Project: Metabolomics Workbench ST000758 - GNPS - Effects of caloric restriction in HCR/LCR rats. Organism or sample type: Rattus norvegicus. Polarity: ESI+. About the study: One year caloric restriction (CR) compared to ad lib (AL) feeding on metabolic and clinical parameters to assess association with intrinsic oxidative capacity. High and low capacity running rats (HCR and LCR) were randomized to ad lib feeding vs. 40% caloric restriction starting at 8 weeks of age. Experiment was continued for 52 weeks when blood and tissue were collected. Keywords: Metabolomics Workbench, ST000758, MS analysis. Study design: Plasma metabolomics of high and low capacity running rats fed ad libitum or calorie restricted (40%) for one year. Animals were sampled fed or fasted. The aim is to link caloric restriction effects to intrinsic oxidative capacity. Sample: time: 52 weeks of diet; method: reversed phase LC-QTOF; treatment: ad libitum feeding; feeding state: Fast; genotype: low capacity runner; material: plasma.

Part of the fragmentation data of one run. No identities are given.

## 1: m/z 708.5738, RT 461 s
708.5691 <100>; 691.5245 <2>; 673.5591 <2>; 663.4625 <3>; 663.4373 <3>; 607.3918 <3>; 575.4984 <58>; 551.3276 <4>; 549.4769 <4>; 437.3179 <2>; 435.3063 <25>; 411.3091 <17>; 369.3499 <6>

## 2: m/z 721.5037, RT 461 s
721.5013 <100>; 704.5596 <1>; 703.5675 <1>; 686.5555 <3>; 668.5408 <6>; 602.5204 <1>; 580.5350 <3>; 576.4846 <1>; 384.3336 <1>; 371.3566 <2>; 370.3531 <19>; 369.3497 <18>; 368.3334 <1>; 367.3296 <1>; 353.2252 <1>; 335.2168 <1>; 318.2124 <1>; 317.2124 <2>; 299.1978 <1>; 287.2663 <1>; 243.2114 <1>; 161.1318 <1>; 147.1184 <1>; 59.0628 <5>

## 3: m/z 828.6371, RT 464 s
828.6448 <100>; 813.6899 <4>; 811.5963 <1>; 810.6857 <1>; 793.5887 <2>; 666.6372 <29>; 649.5157 <1>; 648.6277 <14>; 630.6054 <1>; 627.5500 <2>; 370.3544 <4>; 369.3540 <5>; 300.2899 <2>; 282.2775 <2>; 184.0743 <11>

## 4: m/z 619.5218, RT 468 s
619.5251 <100>; 601.5147 <60>; 545.4841 <3>; 527.4964 <3>; 527.4726 <6>; 369.3625 <3>; 369.3459 <6>; 339.2925 <6>; 337.2722 <2>; 251.1751 <2>

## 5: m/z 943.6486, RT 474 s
943.6505 <100>; 926.7095 <15>; 925.7114 <3>; 908.6951 <24>; 890.6855 <14>; 826.5259 <3>; 799.5044 <28>; 782.5182 <4>; 782.4915 <3>; 743.4470 <7>; 688.3901 <7>; 686.3825 <3>; 652.4655 <4>; 646.4802 <3>; 644.4567 <4>; 632.3389 <3>; 632.3148 <3>; 628.4623 <3>; 608.3656 <4>; 581.3450 <4>; 576.5032 <19>; 575.4996 <9>; 574.4854 <6>; 564.3384 <14>; 532.2076 <5>; 525.2778 <3>; 482.2234 <4>; 476.1407 <4>; 390.1998 <3>; 363.1776 <3>; 362.1717 <7>; 346.1749 <4>; 320.1230 <4>; 219.1732 <68>; 217.1582 <4>; 163.1129 <3>

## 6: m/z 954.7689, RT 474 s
919.7249 <18>; 901.7203 <100>; 883.7126 <4>; 645.4856 <3>; 619.4678 <4>; 599.4964 <5>; 575.5003 <3>

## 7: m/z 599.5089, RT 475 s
599.5000 <100>; 582.4877 <4>; 564.5042 <15>; 550.6475 <12>; 398.3861 <19>; 398.3670 <12>; 258.2361 <4>; 231.1104 <4>; 231.1014 <1>; 59.0634 <9>

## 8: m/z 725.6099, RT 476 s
725.6103 <82>; 690.5763 <18>; 672.5656 <21>; 670.5527 <3>; 578.5191 <10>; 540.4408 <7>; 372.3598 <36>; 371.3563 <100>; 370.3527 <96>; 369.3502 <39>; 357.2010 <6>; 303.2230 <3>; 302.2158 <4>

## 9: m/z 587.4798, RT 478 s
587.4776 <37>; 552.5042 <100>; 369.3498 <36>; 314.2747 <23>; 313.2725 <18>

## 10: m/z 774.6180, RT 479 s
774.6149 <100>; 772.1407 <1>; 757.6416 <1>; 757.5908 <20>; 756.5650 <1>; 756.5325 <1>; 721.5259 <1>; 716.5633 <1>; 714.5469 <2>; 714.5221 <1>; 627.5271 <1>; 601.5397 <1>; 575.4940 <5>; 549.4877 <1>; 503.3661 <1>; 501.3576 <17>; 487.3467 <1>; 477.3540 <8>; 475.3354 <2>; 453.3584 <1>; 383.3618 <1>; 371.3577 <1>; 369.3514 <11>; 346.1990 <1>; 313.2701 <1>; 184.0742 <4>

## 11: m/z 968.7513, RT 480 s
968.7453 <100>; 951.7273 <4>; 950.8044 <1>; 950.7368 <1>; 933.7111 <15>; 932.6959 <1>; 915.7086 <11>; 897.7351 <1>; 897.6886 <2>; 867.6493 <1>; 833.6239 <1>; 809.5988 <1>; 695.4926 <2>; 677.4713 <4>; 671.4865 <2>; 671.4636 <2>; 669.4634 <2>; 659.4706 <2>; 653.4716 <5>; 651.4531 <2>; 647.4860 <1>; 635.4664 <2>; 633.4453 <1>; 603.5242 <1>; 601.5123 <6>; 599.5044 <6>; 577.5170 <2>; 576.4939 <2>; 575.4979 <22>; 573.4928 <1>; 503.3857 <1>; 461.3226 <1>; 369.3553 <1>; 337.2786 <1>; 313.2738 <2>; 305.1927 <1>

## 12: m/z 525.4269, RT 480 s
508.5124 <94>; 508.4977 <43>; 369.3522 <100>; 203.1759 <12>; 184.0708 <22>; 175.1463 <11>; 161.1329 <10>

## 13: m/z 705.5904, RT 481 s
688.5694 <25>; 687.5614 <13>; 411.3565 <4>; 371.3573 <29>; 370.3540 <100>; 369.3507 <72>; 337.2290 <6>; 336.2239 <7>; 335.2209 <6>; 319.2241 <5>; 318.2166 <4>; 317.2094 <4>; 301.2116 <3>; 161.1316 <4>; 147.1167 <3>

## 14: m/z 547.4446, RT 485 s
547.4504 <100>; 530.4716 <10>; 369.3474 <9>; 259.1652 <5>; 219.2149 <3>; 152.0988 <5>; 151.0962 <38>; 133.0999 <5>; 111.1174 <7>

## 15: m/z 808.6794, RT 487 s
808.6740 <100>; 806.0973 <1>; 805.9890 <1>; 791.6238 <1>; 791.5840 <1>; 773.6007 <1>; 773.5759 <1>; 749.6317 <1>; 749.5217 <1>; 749.4685 <1>; 726.5334 <1>; 667.5977 <1>; 625.6171 <1>; 535.4050 <1>; 417.3372 <1>; 389.3035 <1>; 370.3548 <1>; 369.3640 <1>; 369.3485 <1>; 184.0745 <3>; 88.1134 <11>; 59.0626 <1>

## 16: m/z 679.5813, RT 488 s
679.5861 <100>; 661.6386 <3>; 661.5697 <2>; 661.5380 <3>; 575.5034 <3>; 383.3288 <20>; 381.3126 <1>; 370.3570 <8>; 369.3519 <38>; 367.3335 <5>; 311.2209 <5>; 293.2100 <8>; 287.2858 <1>; 243.2064 <2>; 161.1337 <1>; 149.1372 <1>; 88.1135 <8>; 59.0622 <8>

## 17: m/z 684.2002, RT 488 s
684.1979 <100>; 489.0521 <1>; 429.0853 <26>; 400.9839 <2>; 370.3535 <1>; 369.3512 <1>; 359.0266 <2>; 355.0689 <11>; 341.0154 <13>; 295.1044 <1>; 281.0505 <3>; 266.9997 <1>; 221.0839 <4>; 207.0320 <1>

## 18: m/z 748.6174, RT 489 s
746.1907 <3>; 731.5775 <18>; 731.4998 <3>; 730.5602 <5>; 713.5775 <29>; 695.5703 <50>; 685.5460 <4>; 667.5425 <4>; 615.5269 <3>; 603.5278 <38>; 577.5092 <10>; 475.3437 <13>; 449.3220 <14>; 411.3665 <3>; 398.3807 <3>; 397.3808 <61>; 395.3674 <19>; 383.3647 <6>; 380.2407 <4>; 371.3570 <13>; 370.3540 <13>; 369.3490 <100>; 367.3328 <3>; 326.2147 <3>; 317.2107 <8>; 299.2014 <6>; 257.2258 <4>; 184.0710 <7>; 161.1319 <6>; 149.1340 <3>; 147.1176 <4>; 135.1158 <4>

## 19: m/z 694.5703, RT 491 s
694.5699 <100>; 677.5323 <3>; 676.6562 <3>; 659.5508 <3>; 630.5892 <2>; 579.5300 <39>; 383.3253 <1>; 370.3550 <4>; 369.3499 <36>; 326.2298 <3>; 309.2057 <3>; 261.2462 <1>; 243.2061 <1>; 233.2295 <1>; 175.1462 <1>; 161.1297 <3>; 135.1154 <2>

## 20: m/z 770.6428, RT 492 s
752.6282 <5>; 752.5672 <6>; 735.6544 <5>; 735.6097 <24>; 735.5237 <4>; 721.5510 <4>; 703.5533 <18>; 693.5298 <4>; 675.5638 <4>; 577.5184 <100>; 479.3348 <6>; 437.3443 <8>; 437.3243 <24>; 411.3116 <11>; 399.3907 <4>; 398.3856 <7>; 384.3705 <5>; 383.3604 <4>; 370.3517 <11>; 369.3484 <33>; 333.2046 <5>; 161.1320 <3>

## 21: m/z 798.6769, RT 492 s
798.6693 <61>; 780.6642 <100>; 636.6219 <5>; 618.6149 <41>; 602.6237 <3>; 600.6044 <11>; 465.3553 <6>; 391.2837 <6>; 369.3507 <4>; 264.2682 <21>

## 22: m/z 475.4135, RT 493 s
475.4072 <78>; 419.3728 <4>; 419.3484 <98>; 223.1313 <6>; 205.1265 <6>; 167.0692 <42>; 163.1097 <34>; 149.0608 <100>; 107.0514 <63>; 71.0869 <3>

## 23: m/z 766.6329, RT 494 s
766.6271 <100>; 749.6075 <2>; 731.5923 <16>; 717.5497 <4>; 713.5936 <3>; 713.5717 <2>; 605.5401 <3>; 577.5106 <21>; 493.3862 <3>; 493.3511 <5>; 492.3744 <4>; 475.3718 <5>; 467.3642 <5>; 466.3539 <3>; 449.3586 <3>; 397.3803 <58>; 383.3667 <4>; 370.3566 <2>; 369.3492 <19>; 353.2242 <2>; 335.2189 <4>; 317.2074 <4>; 243.2091 <2>; 161.1330 <3>; 135.1167 <2>

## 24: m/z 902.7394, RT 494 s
902.7346 <100>; 885.7077 <7>; 884.7249 <1>; 867.6965 <24>; 849.6938 <6>; 839.6938 <1>; 815.6923 <31>; 767.6157 <2>; 743.5786 <9>; 629.4608 <1>; 613.4792 <11>; 611.4657 <4>; 589.4879 <2>; 589.4692 <3>; 587.4557 <7>; 585.4539 <1>; 575.4865 <2>; 573.4824 <9>; 531.4047 <1>; 505.3798 <2>; 489.3535 <2>; 277.2162 <2>; 184.0735 <8>

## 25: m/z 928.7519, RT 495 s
928.7473 <100>; 911.7153 <5>; 910.7627 <1>; 910.7239 <1>; 893.7134 <26>; 875.7043 <14>; 793.6383 <3>; 779.6183 <2>; 769.5912 <9>; 743.5840 <3>; 637.4804 <2>; 615.5017 <1>; 615.4736 <1>; 613.4766 <14>; 611.4653 <1>; 601.5190 <1>; 601.5029 <1>; 599.4996 <7>; 597.4754 <1>; 591.5065 <1>; 577.5110 <2>; 575.5037 <9>; 573.4821 <1>; 489.3496 <2>; 487.3365 <2>; 475.3294 <1>; 461.3291 <1>; 337.2720 <1>; 277.2178 <1>

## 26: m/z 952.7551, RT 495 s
952.7443 <100>; 935.7622 <1>; 935.7253 <3>; 935.6906 <1>; 934.7395 <1>; 934.7017 <1>; 917.7165 <26>; 899.7070 <20>; 819.6465 <1>; 807.6502 <1>; 805.6030 <1>; 803.6403 <1>; 803.6152 <2>; 793.6039 <3>; 775.5397 <1>; 769.5995 <1>; 767.5667 <2>; 717.5927 <1>; 663.4955 <1>; 661.4747 <5>; 637.4772 <5>; 635.4564 <1>; 623.5043 <3>; 619.4637 <1>; 615.4944 <2>; 613.4835 <3>; 611.4686 <1>; 601.5084 <2>; 599.4946 <1>; 591.4992 <2>; 589.4810 <2>; 576.5051 <1>; 575.4948 <30>; 337.2680 <1>; 313.2715 <2>; 307.2037 <2>

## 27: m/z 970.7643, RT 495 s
970.7617 <100>; 967.6923 <1>; 967.6331 <1>; 953.7250 <4>; 953.6714 <1>; 952.7975 <1>; 952.7546 <2>; 935.7207 <17>; 917.7092 <13>; 910.6640 <1>; 899.7009 <3>; 807.6262 <1>; 757.6064 <1>; 750.5609 <1>; 697.4984 <2>; 696.5018 <1>; 679.4766 <5>; 671.4824 <3>; 661.4828 <2>; 655.4781 <3>; 653.4711 <6>; 651.4609 <1>; 635.4527 <1>; 603.5291 <4>; 602.5085 <1>; 601.5065 <8>; 600.4979 <1>; 599.4826 <2>; 577.5135 <15>; 576.4977 <1>; 575.4971 <6>; 503.3678 <1>; 369.3428 <1>; 339.2876 <1>; 337.2752 <1>; 255.1664 <1>

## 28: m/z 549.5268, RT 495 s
532.4791 <16>; 476.4175 <100>; 475.4121 <17>; 420.3549 <76>; 419.3518 <24>; 168.0742 <6>; 167.0712 <21>; 163.1127 <4>; 150.0635 <11>; 149.0601 <33>; 108.0528 <4>; 107.0506 <13>

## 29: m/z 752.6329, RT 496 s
735.5890 <5>; 717.5853 <11>; 717.5355 <3>; 699.5871 <9>; 617.4948 <5>; 577.5149 <10>; 479.3705 <24>; 453.3555 <11>; 399.3896 <13>; 398.3848 <20>; 397.3810 <8>; 385.3786 <4>; 383.3654 <100>; 370.3498 <4>; 369.3503 <51>; 367.3327 <5>; 317.2104 <4>; 257.2220 <3>; 247.2397 <3>; 243.2091 <5>; 215.1810 <4>; 189.1645 <3>; 175.1488 <3>; 161.1334 <6>; 147.1181 <5>

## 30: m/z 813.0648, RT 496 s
811.0563 <3>; 795.6973 <5>; 794.6844 <100>; 671.6170 <11>; 650.6339 <14>; 633.6354 <4>; 632.6293 <43>; 616.6317 <4>; 614.6182 <11>; 491.3669 <4>; 467.3546 <5>; 369.3446 <4>; 282.2808 <5>; 264.2693 <24>; 184.0728 <37>

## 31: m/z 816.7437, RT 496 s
814.0733 <9>; 798.6874 <13>; 185.0762 <30>; 184.0732 <100>; 124.9998 <4>

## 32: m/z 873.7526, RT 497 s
873.7417 <18>; 815.6945 <100>; 184.0729 <14>

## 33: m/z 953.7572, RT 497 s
953.7520 <100>; 936.7283 <4>; 935.7435 <1>; 918.7191 <19>; 900.7086 <14>; 818.6204 <1>; 808.6444 <1>; 794.5973 <2>; 793.5982 <1>; 792.6111 <1>; 780.6259 <1>; 778.6029 <1>; 767.6230 <1>; 664.5024 <1>; 662.4834 <3>; 661.4737 <1>; 644.4774 <1>; 638.4853 <2>; 637.4724 <1>; 636.4645 <1>; 624.5116 <1>; 623.5089 <1>; 614.4790 <1>; 613.4796 <1>; 601.5041 <1>; 600.5038 <1>; 590.4775 <2>; 589.4780 <1>; 578.5165 <1>; 576.5023 <11>; 575.4974 <5>; 574.4923 <1>; 573.4839 <1>; 492.4072 <1>; 437.3363 <1>; 313.2731 <1>

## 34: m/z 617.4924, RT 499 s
617.4897 <100>; 383.3746 <3>; 369.3510 <84>; 264.2673 <6>; 263.2467 <3>; 262.2479 <3>; 249.1513 <9>; 175.1478 <5>; 161.1337 <4>; 135.1174 <4>

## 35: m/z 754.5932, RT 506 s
754.5894 <70>; 737.5478 <3>; 736.5819 <5>; 719.5418 <12>; 369.3501 <100>; 161.1320 <4>

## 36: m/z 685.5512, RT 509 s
685.5491 <100>; 667.6380 <4>; 369.3503 <90>; 367.3316 <3>; 317.2105 <39>; 299.1992 <5>; 259.2391 <3>; 233.2296 <3>; 161.1333 <5>; 147.1158 <4>

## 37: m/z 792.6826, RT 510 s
792.6748 <100>; 775.6316 <3>; 603.5306 <10>; 577.5193 <2>; 519.4008 <9>; 493.3865 <31>; 88.1137 <14>

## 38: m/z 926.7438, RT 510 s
926.7354 <100>; 909.7079 <10>; 908.7302 <1>; 891.6998 <14>; 873.6918 <4>; 653.4720 <1>; 637.4821 <1>; 635.4623 <6>; 631.4916 <3>; 629.4728 <29>; 627.4587 <4>; 611.4643 <2>; 603.4600 <1>; 599.5007 <12>; 575.5013 <19>; 573.4861 <4>; 549.4864 <4>; 337.2732 <1>; 293.2110 <4>

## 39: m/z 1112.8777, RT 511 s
1112.8634 <26>; 722.6047 <94>; 687.5663 <29>; 669.5526 <6>; 537.4292 <4>; 391.2832 <3>; 369.3505 <100>; 319.2260 <15>; 301.2157 <5>

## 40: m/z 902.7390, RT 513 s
902.7337 <100>; 899.8345 <1>; 885.7101 <7>; 884.7277 <1>; 867.7056 <18>; 849.6923 <6>; 815.6963 <5>; 717.5728 <1>; 703.5525 <1>; 639.5007 <1>; 631.4920 <3>; 629.4733 <5>; 628.4650 <2>; 627.4648 <1>; 613.4755 <3>; 611.4623 <8>; 605.4756 <4>; 603.4568 <4>; 601.5175 <1>; 593.4405 <1>; 587.4678 <3>; 585.4464 <2>; 577.5120 <3>; 575.4970 <15>; 573.4805 <1>; 551.4982 <1>; 549.4827 <11>; 547.4777 <1>; 531.4045 <2>; 507.4027 <1>; 503.3699 <2>; 489.3456 <1>; 447.3140 <1>; 293.2124 <1>; 275.2001 <1>; 184.0728 <1>
